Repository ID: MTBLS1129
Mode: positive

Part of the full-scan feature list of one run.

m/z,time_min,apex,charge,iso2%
557.830,3.47,1.2e4,2,-
546.841,3.47,5.9e3,2,-
604.344,3.47,4.5e3,2,-
473.302,3.48,5.5e3,2,-
835.076,3.48,4.7e3,-,-
834.922,3.48,4.3e3,-,-
723.868,3.48,4.1e3,-,-
304.248,3.49,1.0e4,1,-
775.427,3.49,6.9e3,-,-
626.356,3.49,3.8e3,2,-
579.845,3.50,1.2e4,2,-
703.570,3.50,4.8e3,-,-
577.368,3.50,4.3e4,2,-
272.933,3.50,9.3e3,-,-
331.210,3.50,7.8e3,-,-
568.854,3.50,6.4e3,2,-
98.984,3.50,4.5e3,-,-
495.315,3.51,5.5e3,2,-
198.940,3.52,1.4e4,-,-
318.879,3.52,9.2e3,-,-
280.100,3.52,6.0e3,-,-
151.035,3.52,5.9e3,-,-
101.950,3.52,5.7e3,-,-
100.113,3.52,4.3e3,-,-
81.521,3.52,9.7e3,-,-
599.379,3.53,3.8e4,2,-
601.856,3.53,1.1e4,2,-
257.979,3.53,6.5e3,-,-
590.867,3.53,5.5e3,2,-
199.189,3.53,3.4e3,-,-
282.907,3.54,3.7e3,-,-
171.149,3.54,2.0e4,1,-
517.326,3.54,6.5e3,2,-
621.393,3.55,3.5e4,2,-
623.871,3.55,1.1e4,2,-
712.048,3.55,1.0e4,3,-
612.882,3.55,4.6e3,2,-
257.975,3.56,6.0e3,-,-
847.956,3.56,3.7e3,2,-
848.217,3.56,3.7e3,-,-
678.773,3.56,3.4e3,-,-
539.341,3.57,6.2e3,2,-
678.571,3.57,3.7e3,-,-
645.884,3.57,1.0e4,2,-
434.950,3.57,4.2e3,3,-
634.893,3.57,3.9e3,2,-
643.406,3.58,3.5e4,2,-
429.275,3.58,4.5e3,3,-
561.852,3.60,3.4e3,2,-
665.421,3.60,3.1e4,2,-
695.883,3.60,2.3e4,2,-
667.897,3.60,8.7e3,2,-
476.906,3.60,7.7e3,3,-
449.624,3.60,7.4e3,3,-
613.342,3.60,7.3e3,2,-
666.420,3.60,6.7e3,-,-
443.949,3.60,5.4e3,3,-
970.425,3.60,4.4e3,2,-
451.276,3.60,4.0e3,3,-
714.856,3.61,8.6e3,2,-
706.872,3.61,8.6e3,2,-
707.371,3.61,6.5e3,2,-
236.168,3.62,5.1e3,-,-
687.432,3.62,3.0e4,2,-
149.060,3.62,1.4e4,1,-
464.300,3.62,1.1e4,3,-
689.909,3.62,8.8e3,2,-
118.064,3.62,6.8e3,-,-
583.367,3.62,5.9e3,2,-
458.625,3.62,5.7e3,3,-
465.951,3.62,5.6e3,3,-
199.130,3.62,4.7e3,-,-
295.049,3.62,4.6e3,-,-
217.104,3.63,7.1e3,-,-
861.427,3.63,4.8e3,3,-
646.576,3.64,1.6e4,2,-
646.324,3.64,9.8e3,2,-
709.445,3.64,3.1e4,2,-
478.975,3.64,1.4e4,3,-
711.921,3.64,8.5e3,2,-
480.626,3.64,8.1e3,3,-
710.444,3.64,7.5e3,-,-
473.299,3.64,7.1e3,3,-
605.379,3.65,5.5e3,2,-
703.575,3.65,7.3e3,-,-
198.185,3.66,2.8e4,1,-
733.936,3.66,8.5e3,2,-
171.993,3.66,3.5e3,-,-
731.458,3.66,2.7e4,2,-
493.651,3.66,1.8e4,3,-
495.301,3.66,8.9e3,3,-
487.975,3.66,7.7e3,3,-
126.989,3.66,3.7e3,-,-
627.394,3.67,4.5e3,2,-
371.264,3.67,4.2e3,-,-
704.577,3.67,3.4e3,1,-
753.472,3.68,2.5e4,2,-
508.327,3.68,2.1e4,3,-
509.976,3.68,9.8e3,3,-
755.948,3.68,8.3e3,2,-
502.650,3.68,6.8e3,3,-
142.976,3.68,2.0e4,-,-
737.403,3.68,3.7e3,-,-
61.008,3.68,3.6e3,-,-
239.966,3.69,9.0e3,-,-
649.405,3.69,3.8e3,2,-
884.681,3.69,3.4e3,-,-
523.001,3.69,2.5e4,3,-
775.483,3.69,2.4e4,2,-
777.961,3.69,7.2e3,2,-
511.649,3.69,3.5e3,3,-
524.651,3.70,1.1e4,3,-
517.327,3.70,7.4e3,3,-
158.961,3.71,5.0e3,-,-
799.972,3.71,7.3e3,2,-
537.678,3.72,2.8e4,3,-
797.496,3.72,2.2e4,2,-
539.327,3.72,1.3e4,3,-
532.005,3.72,7.3e3,3,-
526.323,3.72,3.9e3,3,-
257.979,3.72,5.6e3,-,-
218.151,3.72,4.0e3,-,-
552.353,3.73,3.1e4,3,-
819.510,3.73,1.9e4,2,-
554.004,3.73,1.4e4,3,-
591.317,3.73,1.3e4,1,15
112.979,3.73,8.6e3,-,-
546.678,3.73,7.3e3,3,-
821.991,3.73,5.8e3,2,-
567.030,3.75,3.4e4,3,-
841.524,3.75,1.7e4,2,-
568.679,3.75,1.5e4,3,-
561.353,3.75,6.6e3,3,-
555.670,3.75,4.2e3,3,-
843.998,3.75,6.0e3,2,-
231.907,3.75,5.5e3,-,-
124.086,3.76,4.7e3,-,-
581.702,3.76,3.4e4,3,-
863.536,3.76,1.7e4,2,-
326.083,3.76,9.3e3,1,27
866.015,3.76,5.5e3,2,-
264.121,3.76,5.0e3,-,-
583.352,3.77,1.5e4,3,-
576.032,3.77,6.6e3,3,-
596.379,3.78,3.5e4,3,-
914.093,3.78,2.5e4,1,-
761.913,3.78,2.5e4,-,-
914.294,3.78,2.3e4,-,-
913.893,3.78,2.0e4,1,-
761.745,3.78,1.9e4,3,-
885.549,3.78,1.6e4,2,-
598.032,3.78,1.5e4,3,-
914.495,3.78,1.4e4,-,-
914.694,3.78,8.6e3,-,-
913.692,3.78,7.2e3,-,-
590.703,3.78,6.7e3,3,-
888.026,3.78,5.6e3,2,-
768.237,3.78,4.9e3,-,-
921.681,3.78,4.9e3,-,-
921.882,3.78,4.6e3,-,-
585.024,3.78,4.1e3,-,-
768.571,3.78,3.4e3,-,-
762.249,3.78,1.6e4,-,-
761.585,3.78,9.3e3,1,-
768.072,3.78,3.8e3,3,-
611.055,3.79,3.4e4,3,-
907.563,3.79,1.6e4,2,-
612.706,3.79,1.5e4,3,-
385.147,3.79,1.1e4,1,-
605.379,3.79,6.1e3,3,-
910.039,3.79,5.1e3,2,-
257.975,3.80,5.8e3,-,-
614.710,3.80,4.1e3,-,-
475.297,3.80,3.7e3,-,-
625.730,3.81,3.2e4,3,-
929.576,3.81,1.5e4,2,-
627.381,3.81,1.4e4,3,-
279.092,3.81,6.8e3,-,-
620.054,3.81,5.6e3,3,-
932.054,3.81,5.2e3,2,-
473.805,3.81,4.2e3,2,-
474.059,3.81,4.2e3,-,-
475.041,3.81,4.1e3,-,-
130.966,3.82,1.5e4,-,-
629.047,3.82,3.7e3,3,-
640.405,3.82,3.2e4,3,-
951.587,3.82,1.5e4,2,-
642.057,3.82,1.3e4,3,-
485.065,3.82,7.0e3,-,-
486.050,3.82,6.1e3,2,-
954.067,3.82,5.4e3,2,-
486.300,3.82,5.3e3,-,-
635.062,3.82,5.3e3,3,-
480.808,3.82,4.8e3,-,-
480.555,3.82,4.5e3,2,-
484.813,3.83,7.4e3,2,-
676.799,3.83,4.3e3,2,-
644.059,3.83,3.7e3,-,-
655.081,3.84,3.1e4,3,-
656.734,3.84,1.4e4,3,-
973.600,3.84,1.3e4,2,-
495.820,3.84,1.0e4,2,-
496.070,3.84,1.0e4,-,-
497.055,3.84,7.4e3,2,-
497.306,3.84,6.8e3,-,-
491.813,3.84,5.5e3,-,-
491.560,3.84,5.0e3,2,-
976.080,3.84,4.3e3,2,-
649.404,3.84,4.1e3,3,-
669.757,3.85,2.7e4,3,-
506.826,3.85,1.2e4,2,-
507.077,3.85,1.2e4,-,-
995.616,3.85,1.2e4,2,-
671.408,3.85,1.2e4,3,-
508.065,3.85,9.4e3,2,-
508.314,3.85,9.1e3,1,-
502.570,3.85,5.7e3,2,-
998.096,3.85,4.8e3,2,-
664.081,3.85,4.6e3,3,-
502.819,3.85,5.6e3,-,-
518.585,3.86,4.1e3,-,-
515.065,3.86,3.5e3,-,-
684.431,3.86,2.8e4,3,-
518.083,3.86,1.5e4,-,-
517.833,3.86,1.4e4,2,-
519.321,3.86,1.1e4,-,-
686.082,3.86,1.1e4,3,-
519.069,3.86,1.0e4,2,-
758.568,3.86,6.8e3,-,-
513.827,3.86,6.0e3,-,-
513.578,3.86,5.7e3,2,-
678.752,3.86,3.8e3,3,-
520.567,3.86,3.5e3,-,-
699.107,3.87,2.6e4,3,-
529.090,3.87,2.0e4,-,-
528.838,3.87,1.8e4,2,-
530.328,3.87,1.2e4,-,-
530.078,3.87,1.2e4,2,-
700.759,3.87,1.2e4,3,-
524.583,3.87,6.1e3,2,-
529.590,3.87,4.8e3,-,-
525.821,3.87,3.6e3,-,-
524.832,3.88,7.0e3,-,-
693.431,3.88,3.7e3,3,-
713.780,3.88,2.5e4,3,-
540.096,3.88,2.3e4,-,-
541.333,3.88,1.4e4,1,-
715.435,3.88,1.1e4,3,-
535.840,3.88,7.2e3,-,-
535.589,3.88,6.3e3,2,-
531.580,3.88,4.1e3,-,-
537.078,3.88,3.6e3,-,-
541.836,3.88,3.6e3,-,-
539.845,3.89,2.0e4,2,-
541.085,3.89,1.4e4,2,-
257.975,3.89,5.1e3,-,-
540.595,3.89,5.0e3,-,-
551.103,3.90,2.7e4,-,-
550.853,3.90,2.5e4,2,-
728.458,3.90,2.2e4,3,-
552.342,3.90,1.6e4,-,-
552.089,3.90,1.5e4,2,-
730.111,3.90,1.0e4,3,-
546.845,3.90,8.3e3,2,-
551.608,3.90,7.7e3,-,-
546.595,3.90,6.8e3,2,-
552.842,3.90,4.2e3,-,-
547.832,3.90,3.5e3,2,-
553.836,3.90,3.4e3,-,-
239.966,3.90,7.5e3,-,-
563.849,3.90,5.5e3,-,-
562.110,3.91,3.2e4,-,-
561.858,3.91,2.7e4,2,-
743.132,3.91,2.4e4,3,-
563.348,3.91,2.0e4,-,-
563.097,3.91,1.8e4,2,-
744.784,3.91,1.0e4,3,-
562.612,3.91,9.3e3,-,-
557.852,3.91,8.9e3,-,-
557.602,3.91,8.6e3,2,-
564.337,3.91,5.7e3,-,-
752.467,3.91,4.0e3,3,-
559.092,3.91,3.7e3,-,-
558.839,3.91,3.6e3,-,-
564.595,3.91,7.1e3,-,-
564.847,3.91,4.1e3,-,-
573.118,3.92,3.9e4,-,-
572.864,3.92,3.0e4,2,-
574.354,3.92,2.2e4,-,-
757.806,3.92,2.2e4,3,-
574.103,3.92,1.9e4,2,-
568.859,3.92,1.1e4,-,-
759.460,3.92,9.7e3,3,-
573.617,3.92,9.6e3,-,-
568.609,3.92,8.5e3,2,-
574.856,3.92,5.8e3,-,-
570.098,3.92,4.3e3,-,-
589.599,3.92,3.7e3,-,-
575.600,3.93,6.8e3,-,-
585.863,3.93,6.6e3,2,-
575.852,3.93,5.0e3,-,-
399.769,3.93,3.5e3,-,-
584.123,3.93,4.4e4,-,-
583.871,3.93,3.4e4,2,-
585.360,3.93,2.6e4,1,-
772.484,3.93,2.3e4,3,-
585.110,3.93,2.3e4,2,-
584.624,3.93,1.2e4,-,-
579.867,3.93,1.0e4,-,-
774.136,3.93,1.0e4,3,-
579.615,3.93,8.2e3,2,-
581.105,3.93,4.1e3,-,-
760.585,3.94,1.3e4,-,-
586.610,3.94,8.3e3,-,-
595.128,3.94,5.2e4,-,-
594.879,3.94,4.0e4,2,-
596.367,3.94,2.9e4,1,-
596.117,3.94,2.5e4,2,-
787.157,3.94,2.1e4,3,-
595.631,3.94,1.4e4,-,-
590.873,3.94,1.3e4,-,-
788.812,3.94,1.1e4,3,-
590.621,3.94,9.3e3,2,-
596.869,3.94,8.4e3,2,-
591.860,3.94,4.8e3,2,-
592.110,3.94,4.3e3,-,-
591.373,3.94,3.7e3,-,-
582.357,3.94,3.6e3,-,-
606.637,3.95,1.9e4,-,-
603.116,3.95,5.0e3,-,-
489.503,3.95,4.3e3,-,-
605.885,3.95,4.5e4,2,-
607.375,3.95,3.4e4,-,-
607.125,3.95,3.0e4,2,-
801.835,3.95,2.3e4,3,-
601.879,3.95,1.3e4,-,-
608.622,3.95,1.2e4,-,-
803.488,3.95,1.2e4,3,-
601.630,3.95,1.0e4,2,-
607.876,3.95,9.9e3,-,-
489.302,3.95,4.4e3,-,-
602.867,3.95,4.3e3,-,-
622.619,3.95,3.7e3,-,-
602.380,3.95,3.6e3,-,-
618.129,3.96,3.0e4,2,-
818.162,3.96,1.2e4,3,-
612.633,3.96,1.1e4,2,-
608.874,3.96,7.2e3,-,-
614.123,3.96,5.6e3,-,-
497.322,3.96,5.3e3,-,-
493.915,3.96,3.8e3,-,-
494.905,3.96,3.7e3,-,-
593.364,3.96,3.7e3,-,-
494.704,3.96,3.5e3,-,-
820.155,3.96,3.5e3,-,-
616.893,3.96,5.3e4,2,-
618.383,3.96,4.0e4,-,-
816.508,3.96,2.6e4,3,-
617.645,3.96,2.3e4,-,-
612.887,3.96,1.6e4,-,-
619.627,3.96,1.3e4,-,-
618.883,3.96,1.2e4,-,-
498.310,3.96,7.0e3,-,-
498.109,3.96,6.7e3,-,-
288.218,3.96,6.1e3,-,-
613.876,3.96,5.8e3,2,-
498.511,3.96,4.6e3,-,-
613.386,3.96,4.4e3,-,-
644.879,3.96,4.2e3,-,-
497.120,3.96,4.2e3,-,-
783.583,3.96,3.9e3,-,-
890.597,3.96,3.5e3,-,-
784.585,3.96,3.4e3,-,-
627.899,3.97,5.8e4,2,-
629.389,3.97,4.2e4,1,-
629.137,3.97,3.5e4,2,-
831.186,3.97,2.9e4,3,-
628.653,3.97,2.6e4,-,-
623.893,3.97,1.7e4,-,-
629.890,3.97,1.3e4,2,-
507.118,3.97,1.2e4,-,-
623.640,3.97,1.2e4,2,-
506.127,3.97,9.8e3,-,-
619.879,3.97,8.8e3,-,-
505.926,3.97,8.5e3,-,-
507.317,3.97,7.7e3,-,-
782.566,3.97,7.4e3,1,-
506.327,3.97,6.6e3,-,-
502.722,3.97,6.6e3,-,-
503.712,3.97,5.4e3,1,-
624.879,3.97,5.3e3,-,-
502.520,3.97,5.3e3,-,-
604.371,3.97,4.6e3,-,-
502.922,3.97,4.5e3,-,-
499.312,3.97,4.2e3,-,-
507.516,3.97,3.6e3,-,-
630.637,3.97,1.6e4,-,-
832.837,3.97,1.5e4,3,-
506.915,3.97,9.8e3,-,-
511.325,3.97,7.2e3,-,-
